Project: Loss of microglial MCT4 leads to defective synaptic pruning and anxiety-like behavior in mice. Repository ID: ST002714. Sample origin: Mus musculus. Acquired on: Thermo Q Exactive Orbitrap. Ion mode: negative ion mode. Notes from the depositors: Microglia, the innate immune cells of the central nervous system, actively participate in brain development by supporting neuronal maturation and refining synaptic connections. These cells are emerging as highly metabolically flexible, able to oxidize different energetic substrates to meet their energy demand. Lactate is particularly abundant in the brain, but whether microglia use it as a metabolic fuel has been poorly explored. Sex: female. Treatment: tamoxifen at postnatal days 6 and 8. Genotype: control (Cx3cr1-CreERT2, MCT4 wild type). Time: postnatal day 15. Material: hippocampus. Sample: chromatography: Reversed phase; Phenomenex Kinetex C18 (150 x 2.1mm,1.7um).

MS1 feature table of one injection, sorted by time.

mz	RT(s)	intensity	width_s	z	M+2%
290.088	35	7.0e4	2	-	-
122.984	35	6.3e4	4	-	-
145.013	35	6.0e4	2	-	-
165.018	35	6.0e4	1	-	-
315.096	35	5.5e4	2	-	-
174.016	35	4.9e4	3	-	-
566.105	35	4.9e4	1	-	-
426.035	35	4.8e4	3	-	-
630.160	35	4.6e4	1	-	-
177.984	35	4.5e4	1	-	-
429.057	35	4.3e4	2	-	-
206.001	35	4.0e4	3	-	-
231.098	35	3.9e4	2	-	-
92.926	35	3.8e4	3	-	-
193.034	35	3.7e4	2	-	-
357.947	35	3.7e4	3	-	-
76.519	35	3.5e4	2	-	-
80.915	35	3.4e4	1	-	-
562.073	35	3.2e4	2	-	-
316.043	35	2.6e4	3	-	-
150.888	35	2.4e4	2	-	-
503.069	35	2.2e4	2	-	-
613.159	35	6.0e4	1	-	-
116.034	35	5.0e4	2	-	-
217.082	35	4.3e4	2	-	-
350.109	35	4.1e4	1	-	-
288.119	35	3.4e4	2	-	-
155.008	35	3.0e4	1	-	-
141.007	35	3.0e4	1	-	-
464.096	35	2.8e4	2	-	-
670.139	35	2.4e4	1	-	-
694.099	36	9.9e4	1	-	-
529.121	36	8.7e4	1	-	-
99.007	36	5.1e4	4	-	-
133.990	36	3.6e4	2	-	-
445.980	36	2.5e4	2	-	-
110.974	36	2.4e4	2	-	-
365.035	36	2.2e4	1	-	-
146.981	36	2.0e4	2	-	-
303.012	36	1.8e4	2	-	-
286.060	36	1.4e4	2	-	-
158.892	36	1.3e4	2	-	-
154.927	37	8.1e4	4	-	-
259.970	37	7.2e4	4	-	-
197.969	37	6.2e4	3	-	-
217.988	37	2.7e4	2	-	-
143.070	37	2.5e4	3	-	-
252.025	37	2.4e4	2	-	-
199.966	37	2.2e4	3	-	-
168.012	37	2.0e4	1	-	-
164.894	37	1.9e4	2	-	-
356.029	37	1.8e4	2	-	-
345.024	37	1.8e4	2	-	-
198.917	37	1.6e4	2	-	-
368.037	37	1.5e4	2	-	-
140.045	37	1.3e4	2	-	-
73.028	37	9.6e4	2	-	-
164.956	37	4.7e4	2	-	-
154.011	37	3.2e4	2	-	-
207.998	37	3.2e4	2	-	-
235.973	37	3.2e4	2	-	-
76.968	37	1.9e4	2	-	-
76.986	37	1.9e4	5	-	-
121.039	37	1.7e4	2	-	-
115.039	37	9.1e4	2	-	-
112.984	37	8.1e4	2	-	-
537.050	37	7.4e4	1	-	-
330.023	37	5.8e4	1	-	-
536.066	37	5.7e4	2	-	-
202.986	37	4.7e4	2	-	-
496.087	37	4.4e4	2	-	-
244.059	37	3.6e4	2	-	-
157.011	37	2.9e4	2	-	-
123.055	37	2.8e4	3	-	-
449.033	37	2.8e4	1	-	-
234.975	37	2.7e4	2	-	-
177.967	37	1.7e4	2	-	-
105.044	37	1.2e4	2	-	-
277.032	38	9.2e4	1	-	-
266.088	38	6.1e4	1	-	-
155.045	38	5.4e4	2	-	-
431.090	38	8.3e4	2	-	-
384.037	38	5.5e4	2	-	-
307.114	38	3.3e4	3	-	-
316.013	38	3.2e4	2	-	-
334.125	38	3.1e4	3	-	-
250.019	38	9.4e4	2	-	-
81.951	38	9.2e4	2	-	-
113.034	38	8.7e4	5	-	-
722.041	38	8.5e4	1	-	-
112.986	38	8.3e4	2	-	-
515.054	38	8.2e4	1	-	-
284.098	38	8.1e4	2	-	-
521.032	38	8.1e4	1	-	-
217.029	38	8.0e4	2	-	-
346.998	38	8.0e4	2	-	-
282.119	38	7.6e4	2	-	-
640.069	38	7.6e4	1	-	-
128.006	38	6.0e4	2	-	-
346.074	38	5.0e4	1	-	-
